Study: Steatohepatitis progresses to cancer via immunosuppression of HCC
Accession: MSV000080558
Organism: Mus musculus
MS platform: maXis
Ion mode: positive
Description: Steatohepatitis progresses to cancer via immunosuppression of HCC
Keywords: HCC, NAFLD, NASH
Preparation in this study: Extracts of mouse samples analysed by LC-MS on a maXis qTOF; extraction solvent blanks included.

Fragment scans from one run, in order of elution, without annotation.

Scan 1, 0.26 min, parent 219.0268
219.0294 , 999 | 202.0614 , 38 | 178.0676 , 40 | 177.0611 , 201 | 171.0682 , 40 | 150.0043 , 40 | 149.9876 , 56 | 147.8273 , 81 | 129.0034 , 66 | 126.0553 , 65

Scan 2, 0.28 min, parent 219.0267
219.0265 , 999 | 202.1069 , 240 | 201.1233 , 410 | 148.0621 , 415 | 130.0698 , 170 | 129.0601 , 179 | 118.0846 , 244 | 88.0501 , 205 | 86.0954 , 275 | 85.0298 , 214

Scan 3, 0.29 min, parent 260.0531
260.0530 , 999 | 252.1160 , 29 | 251.1279 , 24 | 243.1199 , 31 | 147.1158 , 46 | 129.1032 , 43 | 127.0403 , 30 | 116.0712 , 58 | 86.0962 , 80 | 80.9473 , 32

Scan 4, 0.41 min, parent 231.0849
231.0860 , 999 | 214.0767 , 109 | 191.9442 , 160 | 188.9639 , 100 | 184.9321 , 100 | 171.0720 , 118 | 159.9998 , 100 | 144.0492 , 115 | 98.9751 , 109 | 86.0971 , 206

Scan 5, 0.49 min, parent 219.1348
219.1342 , 999 | 176.1129 , 102 | 157.0600 , 129 | 156.9557 , 110 | 150.9465 , 98 | 139.9994 , 125 | 125.9848 , 118 | 110.0951 , 110 | 110.0237 , 118 | 84.9602 , 102

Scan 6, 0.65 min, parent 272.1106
272.1120 , 999 | 261.1010 , 122 | 209.0756 , 122 | 208.1060 , 171 | 173.0866 , 151 | 155.0849 , 122 | 130.0653 , 166 | 122.0571 , 156 | 116.0658 , 151 | 112.0839 , 190

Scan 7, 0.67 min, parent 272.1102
272.1115 , 999 | 264.1323 , 90 | 255.0978 , 77 | 237.0510 , 87 | 231.0118 , 90 | 200.0382 , 74 | 171.1078 , 77 | 158.0144 , 80 | 154.0504 , 111 | 112.0469 , 80

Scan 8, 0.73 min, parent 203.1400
203.1380 , 999 | 186.0743 , 456 | 184.9641 , 181 | 173.9824 , 259 | 168.0632 , 152 | 157.1295 , 259 | 140.0042 , 169 | 132.0981 , 177 | 126.0557 , 395 | 86.0954 , 600

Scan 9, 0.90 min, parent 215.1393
215.1401 , 999 | 209.9786 , 172 | 198.1098 , 153 | 191.9669 , 121 | 168.1008 , 131 | 138.0687 , 121 | 132.9456 , 115 | 116.0734 , 383 | 115.0348 , 137 | 86.0978 , 102

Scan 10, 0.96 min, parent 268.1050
268.1012 , 200 | 247.0215 , 134 | 187.0137 , 109 | 177.0086 , 106 | 152.0572 , 999 | 137.0448 , 240 | 136.0589 , 153 | 120.0788 , 190 | 91.0117 , 109 | 84.0436 , 109

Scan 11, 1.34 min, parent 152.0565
152.0579 , 999 | 148.9740 , 79 | 146.0263 , 68 | 136.0707 , 84 | 135.0317 , 135 | 110.0387 , 92 | 106.9924 , 65 | 97.0668 , 106 | 86.9640 , 62

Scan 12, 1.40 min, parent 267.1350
267.1325 , 796 | 248.0034 , 96 | 238.0366 , 92 | 153.0414 , 81 | 152.0564 , 910 | 138.1373 , 87 | 126.0570 , 79 | 120.0812 , 999 | 117.0530 , 83 | 103.0589 , 92

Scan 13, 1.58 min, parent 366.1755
366.1789 , 900 | 265.1405 , 157 | 263.1409 , 154 | 251.1147 , 557 | 234.1159 , 148 | 223.1154 , 166 | 130.0850 , 145 | 123.0558 , 999 | 120.0818 , 184 | 101.0684 , 160

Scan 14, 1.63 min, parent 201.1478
201.1488 , 931 | 177.9549 , 121 | 176.9867 , 95 | 175.1200 , 531 | 158.0880 , 104 | 156.0963 , 126 | 138.0629 , 153 | 132.1081 , 107 | 116.0700 , 148 | 86.0952 , 999

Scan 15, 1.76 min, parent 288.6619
244.1640 , 544 | 219.1153 , 274 | 191.1170 , 346 | 171.1114 , 491 | 143.1155 , 467 | 130.0883 , 439 | 120.0820 , 999 | 116.0679 , 451 | 110.0716 , 362 | 86.0952 , 552

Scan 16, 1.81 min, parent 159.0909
159.0893 , 999 | 142.0652 , 186 | 136.1182 , 97 | 133.0836 , 77 | 132.0784 , 186 | 128.9515 , 103 | 118.0810 , 156 | 116.0513 , 90 | 113.0768 , 87 | 106.9893 , 137

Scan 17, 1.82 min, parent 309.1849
309.1826 , 418 | 304.1609 , 97 | 215.1428 , 207 | 201.1214 , 80 | 187.1436 , 121 | 175.1195 , 125 | 173.1303 , 200 | 120.0819 , 124 | 110.0696 , 81 | 86.0955 , 999

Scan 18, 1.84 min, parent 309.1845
309.1844 , 498 | 304.1586 , 73 | 287.1335 , 58 | 227.1015 , 50 | 215.1394 , 185 | 187.1452 , 184 | 175.1186 , 149 | 173.1271 , 160 | 87.0999 , 50 | 86.0955 , 999

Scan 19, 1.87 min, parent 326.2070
326.2094 , 706 | 324.6745 , 277 | 324.1701 , 563 | 214.1243 , 305 | 213.1225 , 999 | 211.1448 , 476 | 183.1478 , 299 | 177.0993 , 290 | 120.0795 , 355 | 116.0666 , 246

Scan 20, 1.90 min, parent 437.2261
437.2275 , 999 | 435.2320 , 243 | 428.2190 , 176 | 380.1973 , 188 | 203.1060 , 157 | 187.1085 , 210 | 175.1197 , 235 | 158.0602 , 155 | 138.0537 , 176 | 136.0743 , 180

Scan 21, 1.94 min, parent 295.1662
295.1655 , 999 | 208.0595 , 220 | 182.0820 , 132 | 147.1156 , 166 | 136.0745 , 999 | 120.0791 , 182 | 116.0715 , 134 | 86.0962 , 458 | 84.0819 , 151 | 84.0450 , 106

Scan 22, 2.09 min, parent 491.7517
491.7510 , 918 | 489.2731 , 999 | 489.1943 , 556 | 482.7434 , 587 | 386.1992 , 768 | 259.0988 , 331 | 242.1546 , 343 | 240.1347 , 937 | 127.0430 , 350 | 86.0950 , 412

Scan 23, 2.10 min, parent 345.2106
328.2268 , 415 | 228.1330 , 568 | 227.1732 , 428 | 215.1377 , 999 | 214.1189 , 659 | 203.0837 , 477 | 200.1380 , 405 | 186.1264 , 746 | 116.0714 , 516 | 86.0967 , 759

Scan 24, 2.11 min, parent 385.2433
385.2450 , 999 | 383.2355 , 206 | 286.1733 , 126 | 229.1558 , 271 | 215.1432 , 163 | 187.1103 , 99 | 157.0979 , 127 | 155.0795 , 202 | 127.0856 , 85 | 116.0665 , 82

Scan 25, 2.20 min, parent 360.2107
360.2103 , 823 | 342.2025 , 462 | 243.1346 , 999 | 242.1470 , 381 | 217.1563 , 552 | 215.1411 , 552 | 147.1118 , 426 | 118.0888 , 301 | 116.0694 , 723 | 86.0946 , 933

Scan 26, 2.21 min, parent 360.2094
360.2117 , 817 | 358.2089 , 482 | 243.1363 , 999 | 242.1514 , 778 | 229.1263 , 560 | 228.1308 , 408 | 116.0717 , 387 | 114.0564 , 343 | 110.0717 , 356 | 86.0971 , 634

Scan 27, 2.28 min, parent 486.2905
486.2943 , 815 | 468.2838 , 143 | 302.1691 , 277 | 272.1587 , 79 | 216.1405 , 113 | 215.1393 , 999 | 185.1276 , 160 | 185.0946 , 115 | 157.1329 , 126 | 157.0953 , 129

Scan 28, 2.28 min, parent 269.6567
261.1524 , 252 | 234.7822 , 172 | 204.1219 , 172 | 203.1225 , 172 | 158.0976 , 214 | 147.1121 , 814 | 130.0942 , 172 | 130.0820 , 160 | 120.0815 , 583 | 86.0947 , 999

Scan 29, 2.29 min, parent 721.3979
721.3997 , 999 | 401.1293 , 50 | 306.1457 , 106 | 249.1269 , 90 | 232.1440 , 48 | 221.1278 , 74 | 205.0951 , 66 | 195.0785 , 56 | 186.0833 , 56 | 120.0824 , 50

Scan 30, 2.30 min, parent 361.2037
361.2032 , 471 | 345.2252 , 87 | 310.6801 , 133 | 249.1224 , 319 | 229.1179 , 73 | 222.1317 , 152 | 221.1280 , 999 | 158.0932 , 84 | 120.0798 , 274 | 86.0962 , 153

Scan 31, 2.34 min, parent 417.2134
417.2154 , 999 | 415.2502 , 410 | 415.2010 , 163 | 411.9355 , 163 | 270.1440 , 340 | 245.1360 , 265 | 215.1366 , 242 | 173.0926 , 390 | 120.0788 , 378 | 116.0689 , 451

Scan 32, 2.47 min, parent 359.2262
345.1819 , 86 | 263.1379 , 642 | 247.1447 , 987 | 230.1184 , 238 | 229.1515 , 98 | 228.1373 , 119 | 201.1382 , 111 | 200.1410 , 121 | 120.0807 , 999 | 116.0697 , 409

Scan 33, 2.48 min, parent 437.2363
437.2332 , 999 | 435.2017 , 105 | 434.7274 , 94 | 378.1942 , 52 | 355.1259 , 54 | 314.1482 , 53 | 234.1178 , 77 | 200.1414 , 75 | 120.0801 , 172 | 86.0949 , 83

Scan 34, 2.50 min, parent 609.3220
609.3251 , 999 | 607.3223 , 243 | 492.2502 , 241 | 391.1992 , 283 | 292.1275 , 991 | 264.1396 , 285 | 205.0905 , 221 | 201.1233 , 280 | 181.0980 , 495 | 136.0762 , 817

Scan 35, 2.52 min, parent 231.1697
231.1719 , 999 | 218.1034 , 99 | 213.1139 , 122 | 203.1329 , 70 | 187.2192 , 102 | 185.1606 , 99 | 183.0307 , 82 | 116.0008 , 65 | 86.0964 , 306 | 77.0360 , 137

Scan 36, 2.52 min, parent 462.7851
461.2131 , 343 | 460.2738 , 430 | 460.2310 , 270 | 312.2321 , 425 | 231.1699 , 256 | 229.1209 , 265 | 213.1587 , 999 | 185.1657 , 608 | 183.1502 , 540 | 86.0964 , 637

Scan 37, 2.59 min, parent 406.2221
406.2239 , 483 | 289.1166 , 280 | 261.1580 , 311 | 233.1639 , 313 | 231.1177 , 220 | 121.0801 , 122 | 120.0796 , 999 | 116.0690 , 277 | 86.0966 , 285 | 84.0829 , 138

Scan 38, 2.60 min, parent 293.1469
293.1484 , 999 | 291.0081 , 84 | 210.0356 , 123 | 209.1034 , 82 | 196.0948 , 87 | 195.1519 , 79 | 180.0629 , 112 | 139.0081 , 95 | 136.0754 , 184 | 116.0710 , 120

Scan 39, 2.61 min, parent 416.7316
416.7320 , 999 | 333.1920 , 157 | 288.1154 , 163 | 201.0836 , 89 | 187.1092 , 180 | 159.1134 , 140 | 159.0903 , 194 | 136.0799 , 90 | 131.0806 , 75 | 86.0975 , 118

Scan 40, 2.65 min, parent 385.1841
385.1891 , 999 | 383.2368 , 361 | 383.1832 , 191 | 268.1638 , 363 | 263.1371 , 318 | 155.0811 , 344 | 123.0539 , 387 | 120.0813 , 153 | 116.0711 , 289 | 86.0953 , 306

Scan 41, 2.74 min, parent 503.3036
503.3024 , 999 | 422.1620 , 199 | 221.1403 , 269 | 213.1227 , 212 | 178.1194 , 150 | 177.1108 , 373 | 173.1261 , 223 | 133.0855 , 484 | 104.0552 , 148 | 89.0585 , 334

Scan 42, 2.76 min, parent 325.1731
272.1670 , 208 | 229.1589 , 190 | 183.0846 , 229 | 182.0806 , 999 | 164.0719 , 552 | 137.0621 , 172 | 126.0891 , 257 | 124.0765 , 329 | 110.0695 , 208 | 86.0949 , 655

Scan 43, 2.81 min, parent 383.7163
382.1825 , 154 | 381.2067 , 151 | 381.1874 , 160 | 366.2266 , 261 | 265.1144 , 157 | 227.1026 , 283 | 138.0966 , 171 | 120.0817 , 193 | 116.0694 , 999 | 104.0509 , 154

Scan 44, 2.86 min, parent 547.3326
547.3292 , 999 | 545.3069 , 199 | 544.3437 , 150 | 316.1466 , 146 | 249.1131 , 144 | 177.1108 , 257 | 147.1070 , 148 | 133.0844 , 718 | 120.0798 , 233 | 89.0596 , 637

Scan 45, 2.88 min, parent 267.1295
267.1294 , 111 | 250.1097 , 105 | 249.1137 , 999 | 239.1391 , 759 | 233.1032 , 69 | 204.0757 , 94 | 193.1257 , 69 | 187.0702 , 94 | 182.0576 , 86 | 100.0758 , 82

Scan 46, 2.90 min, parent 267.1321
267.1342 , 144 | 249.1117 , 600 | 240.1517 , 123 | 239.1410 , 999 | 194.0669 , 85 | 187.0719 , 104 | 166.1488 , 81 | 144.0601 , 83 | 138.1236 , 91 | 136.0746 , 123

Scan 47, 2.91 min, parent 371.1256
292.1758 , 148 | 291.1690 , 911 | 273.1596 , 75 | 254.1602 , 57 | 228.0402 , 58 | 200.0405 , 60 | 167.0903 , 57 | 166.0856 , 999 | 148.0761 , 345 | 86.0948 , 73

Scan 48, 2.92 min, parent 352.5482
325.1469 , 199 | 239.1405 , 154 | 227.1782 , 192 | 211.1453 , 154 | 205.0952 , 210 | 177.0982 , 174 | 120.0795 , 277 | 116.0713 , 288 | 110.0687 , 329 | 86.0950 , 999

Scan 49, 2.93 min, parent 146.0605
146.0596 , 999 | 122.0192 , 57 | 118.0664 , 357 | 117.0573 , 60 | 91.0543 , 140

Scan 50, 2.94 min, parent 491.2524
491.2535 , 665 | 489.2702 , 185 | 374.1739 , 138 | 264.1416 , 233 | 263.1373 , 999 | 237.1247 , 202 | 213.1273 , 144 | 201.1241 , 181 | 145.0633 , 304 | 116.0705 , 239

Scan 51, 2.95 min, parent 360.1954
360.1952 , 523 | 358.2279 , 83 | 230.1581 , 193 | 229.1550 , 999 | 229.1036 , 124 | 201.1117 , 124 | 199.1804 , 85 | 116.0691 , 106 | 104.0526 , 111 | 86.0962 , 224

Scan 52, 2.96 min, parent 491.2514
491.2586 , 524 | 488.8947 , 175 | 263.1404 , 999 | 233.1284 , 121 | 217.1342 , 160 | 213.1251 , 123 | 145.0605 , 286 | 120.0813 , 294 | 116.0680 , 144 | 86.0942 , 288

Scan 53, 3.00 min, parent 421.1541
421.1485 , 226 | 272.1010 , 999 | 256.0781 , 139 | 255.0758 , 833 | 227.0804 , 497 | 213.1223 , 124 | 185.0721 , 492 | 181.0738 , 224 | 159.0937 , 171 | 116.0688 , 171

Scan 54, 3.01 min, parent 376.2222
376.2179 , 999 | 263.1386 , 148 | 245.1335 , 334 | 233.1624 , 159 | 229.1580 , 586 | 223.1359 , 148 | 219.1460 , 228 | 217.1376 , 302 | 172.1134 , 162 | 120.0806 , 233

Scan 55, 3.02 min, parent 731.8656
731.8671 , 999 | 723.3835 , 46 | 647.3302 , 86 | 593.7932 , 41 | 420.2104 , 63 | 405.2050 , 41 | 249.1597 , 171 | 136.0761 , 325 | 120.0812 , 95 | 86.0944 , 48

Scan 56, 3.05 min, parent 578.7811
578.7751 , 243 | 570.2731 , 744 | 569.7614 , 279 | 331.1585 , 449 | 313.1541 , 311 | 311.1358 , 263 | 283.1422 , 287 | 217.1170 , 999 | 136.0764 , 716 | 120.0809 , 582

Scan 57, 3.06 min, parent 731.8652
731.8669 , 999 | 405.2112 , 196 | 379.1989 , 88 | 277.1555 , 119 | 274.2123 , 107 | 249.1276 , 165 | 221.1332 , 114 | 181.0983 , 107 | 136.0763 , 326 | 86.0959 , 156

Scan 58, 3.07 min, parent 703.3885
703.3847 , 999 | 701.4055 , 90 | 700.3553 , 60 | 455.2850 , 63 | 426.1337 , 71 | 387.2827 , 62 | 378.2084 , 114 | 345.1376 , 85 | 299.1355 , 128 | 180.1075 , 104

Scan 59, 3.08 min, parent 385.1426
385.1422 , 31 | 304.1732 , 166 | 303.1690 , 999 | 301.1557 , 59 | 207.1092 , 32 | 181.1046 , 98 | 180.1016 , 868 | 124.0753 , 104 | 120.0793 , 224 | 116.0708 , 31

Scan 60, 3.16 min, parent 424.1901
422.1752 , 101 | 377.1361 , 174 | 363.7412 , 111 | 359.1284 , 154 | 310.1721 , 140 | 304.1762 , 182 | 303.1694 , 983 | 181.1056 , 127 | 180.1011 , 999 | 86.0956 , 112
